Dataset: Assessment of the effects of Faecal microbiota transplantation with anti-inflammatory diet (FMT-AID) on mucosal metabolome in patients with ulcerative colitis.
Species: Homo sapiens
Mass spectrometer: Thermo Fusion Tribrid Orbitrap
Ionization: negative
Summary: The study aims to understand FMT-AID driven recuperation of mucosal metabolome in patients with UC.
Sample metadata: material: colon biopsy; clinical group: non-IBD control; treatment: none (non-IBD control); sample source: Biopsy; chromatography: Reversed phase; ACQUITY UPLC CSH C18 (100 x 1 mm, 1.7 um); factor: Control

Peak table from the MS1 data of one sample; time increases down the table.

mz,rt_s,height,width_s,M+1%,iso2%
250.9487,109,4.3e4,14,-,-
192.9901,109,3.9e4,18,-,-
252.9459,109,3.1e4,14,-,-
195.8063,109,2.5e4,21,-,-
179.8419,109,2.4e4,12,-,-
119.9469,109,2.4e4,35,-,-
290.9195,109,2.1e4,12,-,-
144.8696,109,2.0e4,12,-,-
146.8667,109,2.0e4,14,-,-
199.8735,109,1.6e4,25,-,-
194.9871,109,1.4e4,21,-,-
121.9439,109,1.1e4,27,-,-
172.0050,109,8.5e3,7,-,-
176.8842,109,8.2e3,21,-,-
156.8955,111,5.7e4,23,-,-
203.7991,111,3.8e4,30,-,-
135.0343,111,3.3e4,9,-,-
154.9187,111,3.2e4,27,-,-
162.8422,111,2.3e4,18,-,-
264.0740,111,2.2e4,16,-,-
96.9220,111,2.0e4,20,-,-
260.9775,111,1.8e4,27,-,-
152.8837,111,1.8e4,18,-,-
150.8866,111,1.7e4,18,-,-
122.8941,111,1.0e4,32,-,-
81.9781,111,6.0e3,9,-,-
198.8085,113,1.1e5,32,-,-
154.8985,113,9.3e4,21,-,-
174.8872,113,2.9e4,25,-,-
195.8165,113,2.9e4,30,-,-
181.8375,113,1.3e4,30,-,-
165.8440,113,1.3e4,25,-,-
166.8352,113,1.1e4,9,-,-
188.9076,113,1.1e4,27,-,-
201.8706,113,9.6e3,16,-,-
128.8814,113,7.6e3,11,-,-
216.8894,113,7.5e3,14,-,-
171.0430,113,6.9e3,16,-,-
185.9940,114,9.2e4,14,-,-
441.6814,114,4.5e4,9,-,-
439.6845,114,4.2e4,9,-,-
164.0120,114,3.7e4,12,-,-
163.8469,114,3.7e4,30,-,-
197.8136,114,3.3e4,16,-,-
443.6785,114,3.2e4,7,-,-
226.0124,114,2.6e4,14,-,-
247.9647,114,2.2e4,11,-,-
187.8739,114,2.2e4,12,-,-
437.6878,114,2.0e4,7,-,-
166.0090,114,1.5e4,7,-,-
202.8025,114,1.4e4,23,-,-
277.7702,114,1.4e4,30,-,-
224.8831,114,1.0e4,7,-,-
254.9809,114,9.7e3,16,-,-
408.0683,114,9.4e3,12,-,-
198.0253,114,8.4e3,12,-,-
172.8679,114,8.2e3,20,-,-
180.8596,114,7.6e3,11,-,-
243.7906,114,7.6e3,9,-,-
199.8377,114,7.1e3,14,-,-
156.0302,114,6.8e3,43,-,-
136.0403,114,6.2e3,14,-,-
160.0615,116,8.4e4,12,-,-
288.8770,116,5.6e4,14,-,-
166.9244,116,4.8e4,30,-,-
161.8499,116,4.0e4,28,-,-
227.8945,116,4.0e4,28,-,-
187.9911,116,3.0e4,12,-,-
135.9019,116,2.6e4,35,-,-
211.8309,116,1.8e4,30,-,-
199.8995,116,1.6e4,30,-,-
257.9934,116,1.5e4,18,-,-
279.7673,116,1.4e4,27,-,-
170.8708,116,1.3e4,25,-,-
241.7936,116,1.3e4,23,-,-
310.1024,116,1.3e4,23,-,-
222.8860,116,1.2e4,16,-,-
252.9003,116,9.6e3,11,-,-
158.8467,116,8.9e3,21,-,-
225.8974,118,1.0e5,34,-,-
290.8741,118,5.6e4,14,-,-
125.8731,118,5.3e4,37,-,-
104.9537,118,4.1e4,34,-,-
203.8444,118,3.3e4,30,-,-
177.8448,118,3.2e4,32,-,-
179.8421,118,2.8e4,12,-,-
292.8711,118,1.9e4,12,-,-
219.8627,118,1.6e4,21,-,-
254.1165,118,1.3e4,12,-,-
217.8657,120,1.0e5,25,-,-
220.8554,120,9.0e4,11,-,-
222.8114,120,7.6e4,9,-,-
197.9025,120,5.3e4,32,-,-
196.0228,120,3.6e4,20,-,-
189.8710,120,2.0e4,21,-,-
219.8566,120,1.9e4,11,-,-
386.0863,120,1.4e4,23,-,-
213.8734,120,1.0e4,14,-,-
260.8162,120,1.0e4,7,-,-
137.8989,120,9.6e3,25,-,-
185.8751,121,7.6e4,11,-,-
228.8461,121,6.5e4,9,-,-
219.8455,121,6.3e4,16,-,-
265.8511,121,5.4e4,18,-,-
244.8581,121,5.4e4,7,-,-
277.8424,121,4.2e4,9,-,-
275.8454,121,3.8e4,9,-,-
221.8426,121,3.8e4,16,-,-
267.8482,121,3.7e4,20,-,-
246.8552,121,3.6e4,7,-,-
230.8432,121,3.5e4,9,-,-
203.0187,121,3.4e4,30,-,-
275.8799,121,3.3e4,18,-,-
187.8720,121,3.2e4,9,-,-
231.8808,121,3.0e4,12,-,-
91.0133,121,2.9e4,23,-,-
253.8270,121,2.9e4,11,-,-
256.8221,121,2.8e4,11,-,-
301.8263,121,2.8e4,7,-,-
229.8744,121,2.7e4,21,-,-
258.8192,121,2.6e4,11,-,-
233.8777,121,2.2e4,11,-,-
315.8334,121,2.1e4,11,-,-
229.8821,121,1.9e4,7,-,-
339.8532,121,1.9e4,9,-,-
341.8503,121,1.8e4,7,-,-
261.8134,121,1.8e4,9,-,-
184.8787,121,1.8e4,9,-,-
200.8511,121,1.5e4,7,-,-
317.8306,121,1.5e4,12,-,-
369.9243,121,1.1e4,9,-,-
277.8769,121,9.8e3,18,-,-
289.9369,121,8.9e3,34,-,-
136.8944,121,8.8e3,12,-,-
290.0884,121,6.8e3,11,-,-
278.8286,123,6.3e4,9,-,-
280.8256,123,5.1e4,7,-,-
208.9849,123,4.3e4,28,-,-
172.9623,123,3.2e4,14,-,-
263.8525,123,3.1e4,9,-,-
279.8580,123,2.8e4,9,-,-
299.8292,123,2.7e4,7,-,-
277.8610,123,2.5e4,9,-,-
403.9041,123,2.1e4,9,-,-
232.9149,123,2.1e4,21,-,-
367.9274,123,2.0e4,16,-,-
183.8483,123,1.9e4,9,-,-
271.0063,123,1.8e4,11,-,-
176.8748,123,1.7e4,11,-,-
405.9012,123,1.7e4,11,-,-
89.0152,123,1.5e4,25,-,-
151.0220,123,1.4e4,12,-,-
238.8749,123,1.4e4,9,-,-
210.9819,123,1.3e4,27,-,-
301.0210,123,1.1e4,7,-,-
163.8973,123,1.1e4,7,-,-
250.0756,123,9.4e3,11,-,-
231.8714,123,9.2e3,18,-,-
174.9779,125,2.1e4,14,-,-
187.0029,125,2.0e4,30,-,-
271.0573,125,1.8e4,27,-,-
140.9938,125,1.3e4,9,-,-
135.8947,125,1.0e4,9,-,-
377.9563,125,1.0e4,18,-,-
150.9802,125,9.9e3,12,-,-
188.9999,125,8.3e3,23,-,-
158.0142,125,7.3e3,66,-,-
155.8741,125,6.8e3,7,-,-
174.9641,125,6.7e3,7,-,-
242.0072,127,7.3e4,11,-,-
212.9807,127,1.8e4,21,-,-
151.0399,127,1.7e4,67,-,-
236.9783,127,1.0e4,11,-,-
177.0210,127,7.3e3,21,-,-
237.9946,129,3.9e4,11,-,-
244.9617,129,3.1e4,23,-,-
151.0305,129,2.2e4,14,-,-
200.9718,129,2.0e4,14,-,-
261.9419,129,1.3e4,12,-,-
152.0351,129,1.2e4,25,-,-
269.0241,129,1.2e4,7,-,-
221.0780,129,1.1e4,12,-,-
352.1140,129,9.0e3,37,-,-
80.9167,129,8.1e3,9,-,-
277.9368,129,8.0e3,20,-,-
148.9620,129,6.7e3,46,-,-
71.0137,130,7.6e4,23,-,-
247.0937,130,6.6e4,16,18,-
73.0293,130,6.5e4,16,-,-
185.0067,130,4.2e4,14,-,-
267.0253,130,2.8e4,23,-,-
206.9888,130,1.5e4,12,-,-
231.0148,130,1.1e4,11,-,-
255.0123,130,8.2e3,7,-,-
199.9813,130,7.9e3,21,-,-
251.9383,130,7.1e3,27,-,-
234.9531,130,6.5e3,9,-,-
182.9911,132,9.7e4,21,-,-
361.0890,132,6.7e4,14,13,-
184.9857,132,5.9e4,140,-,-
188.0564,132,4.8e4,14,-,-
151.0469,132,2.6e4,23,-,-
269.0529,132,2.2e4,11,-,-
161.0091,132,2.0e4,23,-,-
291.0349,132,1.9e4,12,-,-
284.0257,132,1.1e4,37,-,-
326.9812,132,7.0e3,9,-,-
115.0059,132,6.8e3,16,-,-
151.0052,134,3.6e4,12,-,-
173.5395,134,3.4e4,16,-,-
90.9937,134,3.1e4,50,-,-
151.0291,134,3.0e4,21,-,-
151.0458,134,2.8e4,16,-,-
91.0126,134,2.3e4,14,-,-
267.0373,134,2.2e4,14,-,-
250.9787,134,1.6e4,23,-,-
351.0713,134,1.5e4,16,-,-
305.9317,134,1.4e4,21,-,-
312.9491,134,1.2e4,28,-,-
162.9337,134,9.4e3,18,-,-
116.9143,134,6.6e3,34,-,-
152.0231,136,9.8e4,16,-,-
303.0597,136,8.0e4,12,-,-
250.9515,136,6.8e4,12,-,-
325.0413,136,6.3e4,9,-,-
280.9843,136,6.0e4,16,-,-
249.0031,136,5.8e4,18,-,-
287.0012,136,4.0e4,14,-,-
270.9757,136,3.4e4,12,-,-
236.0039,136,3.3e4,18,-,-
289.0193,136,3.2e4,14,-,-
108.0202,136,3.2e4,16,-,-
270.9852,136,2.6e4,16,-,-
290.9442,136,1.8e4,12,-,-
348.9717,136,1.7e4,12,-,-
150.0182,136,1.5e4,18,-,-
313.9593,136,1.2e4,11,-,-
296.9566,136,1.1e4,12,-,-
263.0400,136,1.1e4,7,-,-
298.9570,136,9.1e3,14,-,-
449.0262,136,7.6e3,11,-,-
209.0303,136,5.7e3,11,-,-
151.0225,137,3.8e4,9,-,-
151.0063,137,2.4e4,12,-,-
248.9937,137,1.5e4,11,-,-
370.9954,137,1.5e4,21,-,-
280.0690,137,1.1e4,28,-,-
151.0090,137,7.2e3,9,-,-
322.9886,137,7.1e3,12,-,-
98.9489,137,6.8e3,11,-,-
169.0506,137,6.1e3,21,-,-
443.1075,139,1.5e4,25,-,-
275.9188,139,7.8e3,18,-,-
89.0268,139,6.5e3,14,-,-
275.0886,139,6.2e3,9,-,-
147.0662,141,5.3e4,20,-,-
418.0970,141,2.5e4,57,-,-
264.1372,141,2.4e4,14,-,-
257.9933,141,9.2e3,9,-,-
148.0073,141,8.5e3,20,-,-
372.1050,143,4.8e4,14,17,-
175.0611,143,4.3e4,39,-,-
360.0767,143,1.6e4,32,-,-
378.0121,143,1.5e4,21,-,-
300.0256,143,1.2e4,23,-,-
456.0839,143,1.1e4,23,-,-
160.0695,143,6.7e3,98,-,-
234.9774,143,5.3e3,12,-,-
180.0666,144,9.3e4,23,-,-
171.0274,144,6.6e4,20,-,-
247.9626,144,3.5e4,20,-,-
91.0131,144,3.4e4,9,-,-
310.0247,144,3.2e4,21,-,-
232.9981,144,2.7e4,20,-,-
383.1227,144,2.7e4,20,-,-
289.0563,144,2.1e4,18,-,-
243.0541,144,2.0e4,14,-,-
89.0336,144,1.7e4,9,-,-
289.1216,144,1.7e4,9,-,-
324.9888,144,1.5e4,18,-,-
243.1037,144,1.4e4,9,-,-
175.0248,144,1.2e4,11,-,-
185.9626,144,9.6e3,20,-,-
365.8842,144,8.2e3,27,-,-
300.9858,144,6.9e3,11,-,-
316.0415,146,3.7e4,23,-,-
424.1364,146,1.8e4,12,-,-
182.0458,146,8.9e3,18,-,-
299.1348,146,8.8e3,16,-,-
202.9653,146,8.7e3,14,-,-
162.0488,146,7.8e3,28,-,-
196.0615,146,7.8e3,18,-,-
333.0517,146,7.8e3,12,-,-
148.9187,146,6.4e3,23,-,-
359.0734,148,1.1e5,32,-,-
88.0402,148,5.3e4,16,-,-
347.1098,148,4.5e4,16,13,-
198.0384,148,3.4e4,14,-,-
523.0532,148,1.2e4,16,-,-
327.9971,148,7.9e3,20,-,-
166.0145,148,7.7e3,28,-,-
306.0675,148,6.9e3,7,-,-
175.0419,148,6.3e3,28,-,-
326.9814,148,5.7e3,18,-,-
173.5384,150,3.7e4,14,-,-
437.9673,150,2.0e4,30,-,-
307.0554,150,1.5e4,21,-,-
260.0089,150,9.9e3,11,-,-
243.0492,150,7.5e3,16,-,-
392.0771,150,7.4e3,16,-,-
290.0653,152,3.8e4,18,-,-
289.0134,152,2.0e4,21,-,-
333.0577,152,1.9e4,16,-,-
243.0203,152,1.8e4,19,-,-
349.0891,152,1.5e4,16,-,-
541.0613,152,1.2e4,19,-,-
594.1790,152,1.0e4,21,-,-
377.9561,152,1.0e4,23,-,-
419.1309,152,1.0e4,16,-,-
306.0476,152,9.6e3,18,-,-
112.0232,152,9.5e3,122,-,-
335.0734,152,8.9e3,18,-,-
275.0521,152,7.9e3,12,-,-
303.0431,152,7.6e3,12,-,-
369.0084,152,7.3e3,16,-,-
280.0424,153,9.7e4,21,-,-
244.0595,153,4.5e4,16,-,-
200.0565,153,3.9e4,16,-,-
110.0246,153,3.5e4,19,-,-
91.0131,153,3.3e4,9,-,-
331.0785,153,3.0e4,18,-,-
540.0436,153,2.1e4,12,-,-
342.9874,153,2.0e4,19,-,-
140.0352,153,1.8e4,98,-,-
89.0336,153,1.7e4,12,-,-
72.2667,153,1.2e4,18,-,-
487.1322,153,1.1e4,7,-,-
419.0259,153,1.1e4,16,-,-
363.0213,153,9.5e3,16,-,-
359.0314,153,9.3e3,18,-,-
259.0573,153,9.3e3,23,-,-
385.9895,153,8.9e3,19,-,-
327.0238,153,8.8e3,23,-,-
430.9992,153,6.9e3,12,-,-
72.2674,153,6.4e3,9,-,-
383.9904,153,6.3e3,12,-,-
357.0553,155,1.1e5,19,15,-
379.0373,155,1.1e5,20,12,-
473.0741,155,4.6e4,16,-,-
243.0698,155,2.9e4,23,-,-
373.0203,155,2.3e4,18,-,-
243.0686,155,2.2e4,27,-,-
361.9982,155,1.4e4,18,-,-
301.0209,155,1.2e4,18,-,-
441.0078,155,1.1e4,16,-,-
243.0508,155,9.3e3,7,-,-
344.9875,155,9.2e3,16,-,-
443.0710,155,7.9e3,14,-,-
289.0860,155,7.1e3,9,-,-
268.0626,155,6.7e3,9,-,-
347.0266,155,6.7e3,11,-,-
567.0984,155,5.3e3,9,-,-
161.0454,157,1.1e5,57,-,-
455.9723,157,2.9e4,20,-,-
269.0589,157,2.5e4,21,-,-
409.0268,157,1.1e4,23,-,-
260.0453,157,1.1e4,35,-,-
258.1097,157,9.7e3,21,-,-
231.0201,157,9.4e3,34,-,-
259.9339,157,9.2e3,59,-,-
234.9774,157,8.8e3,58,-,-
317.0630,157,8.4e3,20,-,-
363.0120,157,6.8e3,12,-,-
177.0205,157,6.5e3,34,-,-
321.0154,159,4.4e4,43,-,-
278.0182,159,2.0e4,37,-,-
406.1046,159,1.5e4,35,-,-
370.9976,159,1.3e4,20,-,-
360.0992,159,9.1e3,32,-,-
342.9972,159,8.6e3,35,-,-
155.0713,159,7.3e3,46,-,-
229.0331,159,7.1e3,16,-,-
254.9266,159,6.8e3,18,-,-
159.0298,159,5.9e3,14,-,-
225.1133,159,5.6e3,16,-,-
328.0328,159,5.6e3,11,-,-
164.9569,160,6.0e4,92,-,-
275.0102,160,5.4e4,43,-,-
91.0056,160,4.3e4,11,-,-
130.0872,160,3.9e4,48,-,-
191.9463,160,3.1e4,60,-,-
276.0177,160,2.0e4,23,-,-
389.0027,160,1.8e4,12,-,-
324.9926,160,1.0e4,9,-,-
217.0831,160,7.7e3,21,-,-
173.1183,160,6.6e3,30,-,-
216.9190,160,6.4e3,32,-,-
157.0118,162,5.0e4,110,-,-
129.9756,162,3.8e4,53,-,-
218.9824,162,2.0e4,108,-,-
